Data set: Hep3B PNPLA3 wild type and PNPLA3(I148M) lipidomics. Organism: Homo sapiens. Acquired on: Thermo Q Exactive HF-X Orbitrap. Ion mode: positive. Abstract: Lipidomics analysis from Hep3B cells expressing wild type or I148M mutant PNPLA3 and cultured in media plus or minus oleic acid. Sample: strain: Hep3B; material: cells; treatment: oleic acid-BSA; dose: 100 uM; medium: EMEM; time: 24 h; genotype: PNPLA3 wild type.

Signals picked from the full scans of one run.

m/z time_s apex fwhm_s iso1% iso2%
635.597 1325 2.4e6 5 39 -
607.566 1325 1.2e6 6 56 -
734.680 1325 6.7e5 5 - -
1048.926 1325 5.9e5 4 - -
1038.941 1326 6.0e6 9 66 -
913.819 1326 3.8e6 5 61 25
666.601 1326 1.9e6 186 - -
967.881 1326 1.7e6 15 - -
929.791 1326 1.1e6 5 56 -
579.534 1326 9.1e5 5 - -
504.041 1326 7.9e5 108 - -
204.098 1326 7.8e5 182 - -
549.487 1326 7.6e5 6 37 -
575.503 1326 7.1e5 10 - -
1050.942 1327 5.7e5 9 - -
1005.884 1327 3.1e6 5 79 29
1027.946 1327 2.4e6 6 79 34
1056.951 1327 1.6e6 5 79 29
850.784 1327 1.1e6 62 - -
1021.856 1327 1.0e6 5 62 -
537.535 1327 8.1e5 193 - -
1295.234 1328 2.5e6 6 89 40
656.634 1328 5.9e5 4 - -
979.866 1329 3.4e6 7 71 25
995.840 1329 1.0e6 8 68 37
429.372 1329 5.5e5 13 - -
1030.936 1330 1.7e6 7 73 24
1361.281 1330 1.1e6 6 121 -
717.613 1330 8.6e5 17 - -
1026.941 1331 1.8e6 10 - -
953.850 1331 1.2e6 9 53 -
760.693 1331 7.0e5 13 - -
1090.973 1332 2.5e6 6 86 32
968.889 1332 1.5e6 22 61 23
1024.926 1332 8.8e5 12 - -
1004.922 1332 6.6e5 4 - -
675.627 1334 7.2e5 10 48 -
918.884 1335 2.4e6 7 84 31
313.143 1335 1.2e6 200 - -
752.691 1335 1.1e6 5 60 -
273.185 1335 1.1e6 21 - -
285.242 1335 8.6e5 41 - -
942.884 1335 6.7e5 5 - -
481.443 1335 6.0e5 21 - -
219.211 1335 5.9e5 4 - -
1396.227 1335 5.4e5 4 100 -
1380.247 1336 3.8e6 5 93 61
1047.983 1336 3.5e6 4 80 34
1349.281 1336 2.6e6 5 107 56
1358.269 1336 2.2e6 5 97 61
257.226 1336 2.1e6 4 - -
723.678 1336 2.1e6 7 37 -
666.658 1336 2.0e6 192 - -
243.211 1336 1.9e6 5 20 -
287.273 1336 1.5e6 5 - -
391.284 1336 1.3e6 40 - -
259.242 1336 1.3e6 5 - -
215.179 1336 1.2e6 5 - -
679.636 1336 1.1e6 9 43 -
367.285 1336 9.8e5 4 - -
229.195 1336 9.6e5 4 - -
371.435 1336 9.5e5 4 - -
233.226 1336 9.1e5 5 - -
273.257 1336 8.9e5 5 - -
403.232 1336 8.4e5 18 - -
247.242 1336 8.2e5 6 - -
725.609 1336 7.4e5 105 - -
201.164 1336 6.8e5 5 - -
1028.911 1336 5.7e5 12 - -
822.755 1336 5.5e5 23 54 -
745.656 1337 8.0e6 205 53 -
1401.312 1337 2.0e6 8 127 83
619.602 1337 1.7e6 5 41 -
1062.941 1337 1.3e6 5 - -
1005.857 1337 9.1e5 16 - -
371.315 1337 6.4e5 8 - -
631.566 1337 5.9e5 4 - -
637.624 1337 5.8e5 180 - -
399.250 1337 5.7e5 23 - -
892.868 1338 6.3e6 5 52 20
1427.328 1338 2.3e6 4 - -
1693.574 1338 2.2e6 4 136 80
722.681 1338 2.2e6 5 - -
282.279 1338 1.1e6 192 - -
1035.872 1338 5.5e6 4 63 38
922.878 1338 5.2e6 5 83 28
748.696 1338 4.9e6 5 51 15
1005.557 1338 1.9e6 4 - -
1024.462 1338 1.7e6 4 78 -
1056.990 1338 1.7e6 4 80 38
1006.545 1338 1.5e6 4 - -
1055.970 1338 1.2e6 4 - -
214.403 1338 1.0e6 12 - -
253.730 1338 7.9e5 5 - -
1036.926 1338 7.6e5 5 94 -
1667.556 1338 6.3e5 5 117 83
640.585 1338 5.6e5 20 - -
1070.968 1339 6.7e6 4 71 35
715.660 1339 4.8e6 5 59 20
683.608 1339 4.1e6 192 - -
668.616 1339 2.1e6 186 - -
604.538 1339 1.3e6 4 - -
593.587 1339 1.2e6 6 46 -
384.325 1339 1.2e6 29 - -
719.649 1339 1.1e6 192 36 -
352.246 1339 1.0e6 67 - -
661.613 1339 6.7e5 10 - -
214.407 1339 6.0e5 19 - -
239.149 1339 5.6e5 35 - -
1986.839 1340 2.6e6 4 68 23
577.519 1340 2.5e6 6 - -
866.852 1340 2.0e6 4 54 -
979.902 1340 1.3e6 6 - -
998.075 1340 1.2e6 9 - -
600.468 1340 1.1e6 207 - -
980.888 1340 9.6e5 6 - -
605.548 1340 8.3e5 5 - -
999.097 1340 7.9e5 10 - -
1045.955 1341 4.4e6 11 34 -
1959.818 1341 1.5e6 4 - -
905.832 1341 7.6e5 23 - -
1746.609 1341 7.3e5 7 - -
1006.861 1341 7.1e5 22 - -
824.767 1341 6.4e5 7 - -
1040.956 1342 5.7e6 13 - -
779.668 1342 7.7e5 4 - -
688.520 1342 6.9e5 170 - -
851.788 1342 6.3e5 54 - -
716.631 1342 5.9e5 19 - -
1427.328 1343 2.1e6 4 110 70
383.367 1343 1.5e6 7 - -
438.379 1343 1.0e6 193 - -
512.416 1343 9.2e5 178 - -
551.503 1343 6.9e5 4 - -
509.475 1343 6.0e5 29 - -
1975.882 1344 6.4e6 4 138 106
800.727 1344 5.6e6 4 59 22
670.650 1344 4.5e6 4 48 11
1306.238 1344 3.0e6 4 95 41
724.604 1344 2.6e6 118 - -
1328.219 1344 2.3e6 5 108 62
725.687 1344 1.9e6 88 - -
1981.840 1344 1.5e6 4 70 -
338.341 1344 1.3e6 205 - -
747.660 1344 1.1e6 182 - -
420.318 1344 1.0e6 23 - -
1616.531 1344 8.9e5 5 - -
1364.301 1344 8.2e5 6 94 -
1453.341 1344 6.9e5 4 96 -
615.487 1344 6.2e5 138 - -
215.179 1344 6.2e5 4 - -
259.242 1344 5.9e5 4 - -
1641.542 1345 1.7e6 6 114 88
1980.836 1345 7.1e5 4 - -
603.534 1345 2.8e6 6 49 -
1012.925 1345 2.4e6 5 73 -
979.891 1345 9.8e5 7 - -
1647.499 1345 9.1e5 5 71 -
1067.974 1345 8.6e5 13 - -
247.227 1345 5.6e5 11 - -
1044.952 1346 6.3e6 11 - -
689.644 1346 4.7e6 7 55 15
1009.855 1346 4.2e6 10 65 31
1031.973 1346 1.7e6 7 - -
1959.820 1346 1.5e6 5 159 86
290.269 1346 8.3e5 35 - -
1363.296 1346 8.0e5 6 - -
211.133 1346 7.5e5 184 - -
1615.526 1346 6.6e5 6 - -
1933.806 1347 1.9e6 4 139 82
1092.988 1347 8.5e5 6 82 -
546.285 1347 7.6e5 189 - -
1018.936 1348 5.9e6 5 62 27
663.629 1348 2.8e6 6 41 -
577.519 1348 2.8e6 5 35 -
1907.790 1348 1.6e6 3 124 78
704.630 1349 1.5e6 204 - -
760.584 1349 1.3e6 188 - -
786.601 1349 7.6e5 124 - -
944.901 1349 6.6e5 7 - -
1028.959 1350 7.6e6 5 75 34
906.884 1350 1.2e6 6 73 -
1033.912 1350 5.6e5 4 - -
941.851 1351 3.2e6 5 69 19
992.922 1351 1.6e6 4 51 -
957.825 1351 1.0e6 5 61 -
234.097 1352 1.2e6 157 - -
826.743 1353 1.5e6 5 70 19
996.931 1355 6.1e5 5 73 -
998.892 1357 1.0e6 6 75 71
703.654 1358 9.2e5 97 35 -
1058.969 1358 9.2e5 5 77 39
1007.899 1359 1.9e6 7 87 27
717.612 1359 1.0e6 159 - -
1023.873 1359 6.4e5 5 64 -
946.916 1361 3.6e6 6 74 28
750.712 1361 2.9e6 6 56 -
1483.391 1361 1.7e6 5 101 58
981.884 1361 1.3e6 6 77 -
1032.953 1361 6.8e5 6 70 -
1063.903 1361 6.1e5 6 60 -
1047.929 1362 1.7e6 7 75 27
1069.988 1362 1.5e6 8 65 25
1068.988 1362 9.3e5 12 - -
1099.000 1362 7.9e5 6 85 38
1263.187 1362 7.3e5 6 101 47
925.856 1363 7.7e5 5 70 -
920.900 1364 8.1e6 6 65 24
647.633 1364 2.0e6 6 50 11
577.519 1364 7.9e5 8 45 -
950.911 1365 5.8e6 6 70 21
621.620 1365 1.1e6 8 49 -
1092.989 1365 5.6e5 6 81 38
760.675 1365 7.5e5 9 - -
1436.311 1366 2.2e6 6 105 57
1212.989 1366 1.7e6 6 84 44
1076.015 1366 1.1e6 6 88 30
780.722 1366 9.3e5 6 58 -
739.571 1366 6.9e5 131 - -
1414.333 1366 6.8e5 5 117 48
257.226 1366 6.7e5 5 - -
243.211 1366 5.7e5 5 - -
752.712 1367 6.1e5 7 - -
894.884 1368 1.9e6 6 55 22
1457.375 1368 1.1e6 9 132 90
776.728 1369 1.5e6 5 63 22
603.534 1372 6.6e5 6 60 -
802.742 1372 5.7e5 6 48 -
1021.913 1373 5.2e6 6 75 26
1072.983 1373 2.4e6 6 78 33
1037.887 1373 1.6e6 6 72 33
1045.978 1373 9.9e5 6 - -
717.674 1373 9.6e5 8 51 -
1056.989 1374 7.2e5 8 104 95
1046.968 1375 2.0e6 6 80 30
995.898 1376 4.3e6 6 66 27
1011.868 1376 1.4e6 6 66 25
1032.981 1377 5.9e5 20 75 -
691.661 1377 5.5e5 8 48 -
1379.327 1378 8.5e5 5 91 51
934.915 1378 7.4e5 7 77 32
969.882 1379 1.7e6 7 68 22
1020.952 1379 7.6e5 5 74 26
1030.974 1386 1.7e6 15 85 -
1071.005 1387 2.8e6 6 84 30
1004.958 1389 2.3e6 8 74 26
1241.021 1391 7.1e5 6 71 34
1331.250 1392 1.1e6 6 106 55
948.931 1394 1.5e6 8 61 21
778.744 1394 1.0e6 6 - -
760.690 1394 7.4e5 31 - -
978.942 1394 1.4e6 6 62 28
1044.989 1399 4.6e6 12 75 31
1492.372 1401 2.4e6 6 108 73
757.684 1401 9.3e5 7 69 -
779.739 1402 1.2e6 7 56 18
808.754 1402 1.0e6 6 68 28
1104.045 1402 9.3e5 6 108 44
1470.394 1402 9.2e5 5 103 57
1514.436 1403 8.4e5 8 85 53
1018.973 1405 5.4e6 9 72 29
1281.052 1405 2.1e6 6 91 45
778.744 1405 5.6e5 5 - -
725.688 1408 1.4e6 131 - -
992.957 1412 3.7e6 6 73 26
369.351 1417 2.1e6 9 29 -
1099.036 1417 6.5e5 6 86 31
1399.312 1424 6.0e5 6 91 60
1073.020 1428 7.3e5 9 69 35
369.351 1442 6.3e6 6 26 -
1543.484 1442 2.9e6 6 112 73
780.759 1442 2.2e6 6 59 17
1028.915 1450 6.6e5 147 - -
271.151 1458 1.7e6 167 - -
369.351 1460 2.8e6 7 32 -
1491.453 1461 9.9e5 5 111 59
1027.911 1471 9.0e5 168 - -
743.678 1478 6.0e5 183 - -
760.689 1487 8.5e5 95 59 -
567.477 1494 5.8e5 98 - -
760.676 1499 6.3e5 4 - -
217.105 1501 1.2e6 201 - -
213.087 1502 1.3e6 5 - -
430.914 1502 1.1e6 5 - -
498.901 1502 6.0e5 5 - -
215.125 1502 5.7e5 106 - -
226.952 1502 5.0e6 5 4 -
288.922 1502 1.3e6 6 - -
294.939 1502 1.3e6 5 - -
362.926 1502 1.2e6 5 - -
242.926 1502 7.9e5 5 - -
356.909 1502 5.5e5 6 - -
272.944 1503 9.5e5 5 12 14
249.155 1503 8.9e5 7 18 16
220.935 1503 8.2e5 5 - -
230.124 1504 1.7e6 7 12 16
265.132 1504 5.7e5 16 - -
211.093 1505 5.4e5 9 - -
760.585 1508 1.7e6 4 47 12
786.601 1508 1.1e6 4 47 27
732.553 1508 6.1e5 19 - -
246.101 1509 2.8e6 12 10 -
205.075 1509 6.0e5 14 8 -
227.070 1510 4.3e6 16 8 1
285.217 1510 5.7e5 8 20 -
316.002 1512 6.8e5 13 9 -
208.039 1516 1.9e6 26 8 -
760.585 1557 3.8e6 4 46 11
732.554 1557 3.5e6 4 46 -
786.601 1557 1.7e6 4 48 17
758.570 1557 1.5e6 4 48 -
701.619 1557 1.3e6 4 - -
706.538 1557 1.1e6 6 - -
776.579 1557 7.0e5 4 - -
748.546 1557 5.8e5 4 46 -
